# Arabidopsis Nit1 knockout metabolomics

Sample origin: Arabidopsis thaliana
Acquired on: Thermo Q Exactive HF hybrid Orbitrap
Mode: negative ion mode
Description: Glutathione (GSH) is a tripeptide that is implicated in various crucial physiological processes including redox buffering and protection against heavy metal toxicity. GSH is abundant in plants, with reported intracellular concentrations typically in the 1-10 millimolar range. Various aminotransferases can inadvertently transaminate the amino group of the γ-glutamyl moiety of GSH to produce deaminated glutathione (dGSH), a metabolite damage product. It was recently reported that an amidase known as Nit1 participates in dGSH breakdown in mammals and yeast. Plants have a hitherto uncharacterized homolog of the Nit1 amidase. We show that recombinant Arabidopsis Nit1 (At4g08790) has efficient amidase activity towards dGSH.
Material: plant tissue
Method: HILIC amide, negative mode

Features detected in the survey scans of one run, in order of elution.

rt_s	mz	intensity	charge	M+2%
132	384.077	3.2e5	-	-
133	248.893	3.1e6	-	-
133	159.886	3.0e6	-	-
133	188.903	2.7e6	-	-
133	161.884	1.8e6	-	-
133	250.892	1.4e6	-	-
133	163.881	5.9e5	-	-
133	182.892	2.9e5	-	-
134	147.029	3.2e6	-	-
134	383.073	2.2e6	-	-
134	61.396	9.1e5	-	-
134	254.015	7.0e5	-	-
134	175.024	6.3e5	-	-
134	99.007	5.7e5	-	-
134	126.018	4.5e5	-	-
134	320.078	3.5e5	-	-
134	432.187	1.9e6	-	-
134	420.151	1.1e6	-	-
134	640.153	8.7e5	1	-
134	577.157	5.6e5	-	-
134	367.078	4.8e5	-	-
136	461.087	7.9e5	-	-
136	446.167	6.6e5	-	-
136	111.008	3.8e5	-	-
136	156.029	3.4e5	-	-
137	175.043	7.0e5	-	-
137	241.911	5.8e5	-	-
137	444.078	5.0e5	-	-
137	313.053	4.3e5	-	-
137	62.398	8.5e5	-	-
138	61.397	1.1e6	-	-
138	61.581	8.4e5	-	-
138	238.039	4.4e5	-	-
138	448.110	2.1e6	1	-
138	396.105	1.5e6	-	-
138	431.077	1.0e6	-	-
138	403.085	7.2e5	-	-
138	240.902	6.8e5	-	-
138	283.024	4.5e5	-	-
139	388.074	1.7e6	-	-
139	265.912	1.1e6	-	-
139	282.902	6.5e5	-	-
139	414.078	6.0e5	-	-
142	349.086	7.5e5	-	-
142	415.082	2.6e6	1	-
142	445.093	8.2e5	-	-
143	61.399	7.6e5	-	-
145	236.005	7.1e5	-	-
146	406.099	6.8e5	-	-
147	62.250	8.4e5	-	-
147	61.725	6.2e5	-	-
148	182.045	5.9e5	-	-
148	265.912	1.2e6	-	-
148	62.583	1.0e6	-	-
148	480.136	9.1e5	-	-
149	286.897	6.1e5	-	-
149	99.008	2.7e5	-	-
149	432.188	5.1e5	-	-
149	62.397	8.9e5	-	-
149	61.580	8.6e5	-	-
150	269.907	1.2e6	-	-
150	116.927	6.8e5	-	-
150	162.913	6.0e5	-	-
150	115.920	5.5e5	-	-
150	282.902	5.4e5	-	-
150	124.983	2.0e6	-	-
151	247.892	4.3e5	-	-
152	461.088	1.7e6	1	-
152	173.008	1.0e6	-	-
153	353.161	8.0e5	-	-
153	149.912	2.1e5	-	-
154	431.077	1.8e6	1	-
154	346.078	6.0e5	-	-
154	382.089	4.8e5	-	-
154	197.906	2.9e5	-	-
154	195.052	1.3e6	-	-
154	241.892	3.0e5	-	-
155	269.907	1.5e6	-	-
155	159.886	9.0e5	-	-
155	62.561	2.8e5	-	-
155	61.420	4.3e5	-	-
155	62.387	2.4e5	-	-
156	387.087	1.0e6	-	-
156	103.919	7.6e5	-	-
158	309.040	2.8e5	-	-
158	61.590	2.4e5	-	-
158	200.020	1.2e6	-	-
159	62.588	1.7e6	-	-
159	269.943	3.1e5	-	-
159	446.167	7.6e5	-	-
161	283.024	5.7e5	-	-
161	62.387	5.1e5	-	-
162	61.395	1.9e6	-	-
164	286.897	6.1e5	-	-
165	396.105	2.7e5	-	-
166	265.912	1.3e6	-	-
166	231.943	2.7e5	-	-
167	100.932	7.0e5	-	-
167	110.974	6.4e5	-	-
167	115.919	5.8e5	-	-
168	61.590	3.2e5	-	-
169	61.395	2.0e6	-	-
169	61.420	2.9e5	-	-
169	254.015	7.7e5	-	-
169	248.894	6.3e5	-	-
170	240.902	1.5e6	-	-
170	324.057	9.6e5	-	-
170	415.082	6.2e5	-	-
170	241.892	3.0e5	-	-
170	269.906	1.3e6	-	-
170	173.008	6.6e5	-	-
170	182.045	2.8e5	-	-
171	62.588	1.9e6	-	-
173	413.086	1.2e6	-	-
173	442.093	9.8e5	-	-
173	408.042	7.9e5	-	-
174	62.561	3.2e5	-	-
174	345.047	1.3e6	-	-
174	197.906	3.2e5	-	-
174	385.114	1.8e6	1	-
174	112.027	1.1e6	-	-
174	112.030	6.9e5	-	-
175	91.002	6.0e5	-	-
175	61.420	5.3e5	-	-
176	175.024	1.6e6	-	-
176	583.187	7.5e5	-	-
177	164.937	2.3e5	-	-
178	149.912	3.6e5	-	-
178	157.137	2.1e5	-	-
178	582.184	1.8e6	-	-
178	357.156	1.5e6	-	-
178	188.903	7.3e5	-	-
180	247.892	3.0e5	-	-
180	245.030	2.9e5	-	-
181	335.073	3.4e5	-	-
182	61.590	3.3e5	-	-
183	62.587	2.3e6	-	-
183	431.077	2.1e5	-	-
183	449.186	2.9e6	-	-
184	403.085	3.1e6	-	-
185	61.420	3.0e5	-	-
186	237.140	3.0e6	-	-
186	269.907	2.5e6	-	-
186	61.395	2.2e6	-	-
186	286.897	6.3e5	-	-
186	241.892	3.8e5	-	-
187	303.887	1.8e6	-	-
187	560.274	1.2e6	-	-
187	200.019	8.6e5	-	-
188	212.074	9.1e5	-	-
188	61.420	3.0e5	-	-
188	61.395	2.2e6	-	-
188	265.912	1.8e6	-	-
188	254.015	1.4e6	-	-
188	188.903	9.0e5	-	-
188	162.913	3.5e5	-	-
188	115.003	2.3e5	-	-
189	62.387	3.1e5	-	-
190	100.932	8.0e5	-	-
190	116.927	7.2e5	-	-
190	241.911	3.3e6	-	-
190	103.919	1.5e6	-	-
190	412.082	2.9e5	-	-
191	61.590	3.1e5	-	-
191	124.983	2.7e6	-	-
191	175.024	9.5e5	-	-
192	62.399	7.0e5	-	-
193	62.588	2.2e6	-	-
193	197.906	9.3e5	-	-
193	164.937	3.7e5	-	-
193	61.421	2.9e5	-	-
195	62.388	3.3e5	-	-
196	211.024	3.1e6	-	-
196	91.002	3.3e5	-	-
196	188.903	7.2e5	-	-
197	100.932	6.2e5	-	-
198	124.983	2.0e6	-	-
198	247.892	6.4e5	-	-
199	218.103	2.5e6	-	-
199	385.114	7.0e5	-	-
199	62.561	4.9e5	-	-
200	61.420	5.9e5	-	-
200	61.579	7.7e5	-	-
200	282.103	7.4e5	-	-
201	239.903	1.8e6	-	-
201	248.894	2.5e5	-	-
201	182.045	2.5e5	-	-
201	61.395	2.3e6	-	-
201	408.042	1.1e6	-	-
201	164.937	2.9e5	-	-
202	175.024	2.3e6	-	-
202	115.919	3.1e5	-	-
203	213.916	2.6e6	-	-
203	269.907	2.1e6	-	-
203	186.905	2.1e6	-	-
203	103.919	1.9e6	-	-
203	345.046	1.3e6	-	-
203	149.912	8.4e5	-	-
203	305.070	6.4e5	-	-
203	112.028	6.3e5	-	-
205	62.587	2.4e6	-	-
205	61.590	5.7e5	-	-
205	241.911	3.6e6	-	-
205	239.903	1.1e6	-	-
205	188.903	9.1e5	-	-
207	247.892	6.9e5	-	-
207	164.937	6.4e5	-	-
207	403.085	1.8e6	-	-
210	199.901	3.9e5	-	-
210	62.587	2.4e6	-	-
210	282.902	8.7e5	-	-
210	61.395	2.4e6	-	-
212	149.912	8.5e5	-	-
212	276.868	7.5e5	-	-
212	264.000	6.1e5	-	-
212	193.910	5.1e5	-	-
213	213.916	2.0e6	-	-
213	103.919	1.8e6	-	-
213	116.927	1.4e6	-	-
213	269.907	1.3e6	-	-
213	209.949	1.3e6	-	-
213	265.912	1.2e6	-	-
213	197.906	1.2e6	-	-
213	175.024	9.3e5	-	-
213	300.021	3.7e5	-	-
213	186.905	1.6e6	-	-
216	257.894	6.9e5	-	-
216	62.588	2.3e6	-	-
216	115.920	9.2e5	-	-
216	286.897	3.3e5	-	-
217	62.561	4.2e5	-	-
217	62.388	3.8e5	-	-
217	211.900	1.9e6	-	-
217	165.907	1.1e6	-	-
218	124.983	3.3e6	-	-
218	205.914	2.6e6	-	-
218	240.902	2.5e6	-	-
218	61.396	2.0e6	-	-
218	248.933	1.4e6	-	-
218	197.906	1.3e6	-	-
218	265.912	1.2e6	-	-
218	385.089	8.6e5	-	-
218	162.913	8.1e5	-	-
218	62.399	7.5e5	-	-
218	269.907	1.1e6	-	-
218	247.892	8.1e5	-	-
218	248.894	4.0e5	-	-
219	309.101	2.7e6	-	-
219	281.070	2.1e6	-	-
219	214.035	3.3e5	-	-
219	274.020	2.5e5	-	-
219	741.473	3.0e6	1	-
219	743.487	1.4e6	1	-
219	115.002	1.4e6	-	-
219	264.000	9.1e5	-	-
219	745.503	8.7e5	-	-
219	282.010	8.6e5	-	-
219	300.021	8.2e5	-	-
219	265.928	6.9e5	-	-
219	200.020	6.7e5	-	-
219	101.023	5.5e5	-	-
219	114.018	2.1e6	-	-
219	263.016	1.1e6	-	-
220	216.876	4.5e5	-	-
220	268.964	2.8e5	-	-
220	272.058	2.2e5	-	-
220	182.926	2.6e5	-	-
221	214.880	1.5e6	-	-
221	129.038	9.6e5	-	-
221	254.948	7.8e5	-	-
221	134.894	6.8e5	-	-
221	198.021	6.5e5	-	-
221	412.183	4.3e5	-	-
221	111.008	3.8e5	-	-
221	248.922	3.2e5	-	-
221	224.827	3.1e5	-	-
221	222.830	3.0e5	-	-
221	322.093	2.7e5	-	-
221	243.968	2.3e5	-	-
222	168.886	2.5e5	-	-
222	88.003	2.0e5	-	-
222	136.891	2.2e5	-	-
223	155.873	2.4e5	-	-
223	133.066	2.4e5	-	-
224	91.003	1.6e6	-	-
224	129.038	8.6e5	-	-
224	99.008	9.0e5	-	-
224	147.065	8.2e5	-	-
225	100.932	1.6e6	-	-
225	385.114	6.5e5	1	-
225	152.034	5.4e5	-	-
225	224.869	3.1e5	-	-
225	280.047	2.8e5	-	-
226	114.018	1.2e6	1	5
226	111.008	4.8e5	-	-
226	301.032	4.6e5	-	-
226	115.003	1.1e6	-	-
226	161.081	6.9e5	-	-
226	159.029	3.4e5	-	-
228	142.998	2.5e6	1	-
228	197.807	2.3e6	-	-
228	129.018	2.0e6	-	-
228	344.099	4.5e5	-	-
228	338.037	3.6e5	-	-
228	516.152	3.2e5	1	-
228	163.060	2.6e5	-	-
229	128.009	1.3e6	1	-
229	117.018	5.1e5	-	-
229	111.008	5.9e5	-	-
229	144.922	4.7e5	-	-
229	71.013	4.7e5	-	-
230	122.024	4.9e5	-	-
231	111.008	5.6e5	-	-
231	61.978	4.0e5	-	-
233	122.024	8.1e5	1	-
233	61.978	4.2e5	-	-
233	209.066	3.6e5	-	-
233	73.028	2.0e6	-	-
233	431.192	8.4e5	1	-
233	498.141	7.0e5	1	4
233	377.109	3.2e5	-	-
233	395.192	2.4e5	1	-
233	464.177	2.2e5	-	-
234	468.130	1.6e6	1	-
234	309.119	4.1e5	-	-
234	449.186	2.8e5	-	-
234	199.804	1.2e6	-	-
234	132.867	9.8e5	-	-
234	134.894	5.1e5	-	-
234	201.802	2.5e5	-	-
235	87.007	2.7e6	-	-
235	195.810	1.9e6	-	-
235	116.994	6.7e5	-	-
235	202.017	3.4e5	-	-
235	258.043	2.5e5	-	-
236	129.018	1.4e6	-	-
236	149.045	3.4e5	-	-
236	153.868	2.5e5	-	-
236	119.022	1.6e6	1	-
238	273.002	6.3e5	-	-
238	216.944	5.3e5	-	-
238	404.069	2.8e5	-	-
238	118.581	2.0e5	-	-
238	309.047	1.0e6	-	-
238	364.089	6.8e5	-	-
238	279.858	5.1e5	-	-
238	257.028	5.0e5	1	-
238	201.996	3.7e5	-	-
238	235.918	2.4e5	-	-
238	117.367	2.2e5	-	-
239	116.671	2.1e5	-	-
239	277.861	5.2e5	-	-
240	147.065	1.9e6	-	-
240	117.040	1.2e6	-	-
240	187.860	9.1e5	-	-
240	117.014	7.7e5	-	-
240	231.931	5.7e5	-	-
240	167.045	5.0e5	-	-
240	240.036	3.6e5	-	-
240	189.076	3.0e5	-	-
240	213.017	2.9e5	-	-
240	73.995	2.6e5	-	-
240	146.965	1.4e6	-	-
240	117.042	1.0e6	-	-
240	101.023	5.0e5	-	-
240	217.970	3.5e5	-	-
240	104.034	2.1e5	-	-
241	116.996	8.5e5	-	-
241	243.064	2.8e5	-	-
241	179.038	2.3e5	-	-
241	311.169	2.1e5	-	-
241	291.055	2.0e5	-	-
242	91.002	1.8e6	1	-
243	181.071	3.6e5	-	-
243	115.003	8.3e5	-	-
244	87.007	1.7e6	-	-
244	257.819	2.0e5	-	-
244	146.965	1.2e6	-	-
245	322.093	5.2e5	1	-
245	237.044	3.9e5	-	-
245	337.070	3.3e5	-	-
245	100.932	1.2e6	-	-
245	189.857	6.4e5	-	-
247	142.998	1.9e6	-	-
247	347.099	2.9e6	1	3
247	147.065	2.8e6	-	-
247	177.040	1.1e6	1	-
247	350.037	1.1e6	1	-
247	387.130	7.3e5	1	-
247	388.052	5.5e5	1	-
247	301.093	2.1e5	1	-
248	91.003	1.6e6	-	-
249	195.033	3.7e5	-	-
249	186.113	4.4e5	1	-
249	162.838	3.9e5	-	-
249	387.166	3.1e5	1	-
249	353.859	3.0e5	-	-
249	190.928	2.2e5	-	-
250	71.013	1.6e6	-	-
250	160.841	4.2e5	-	-
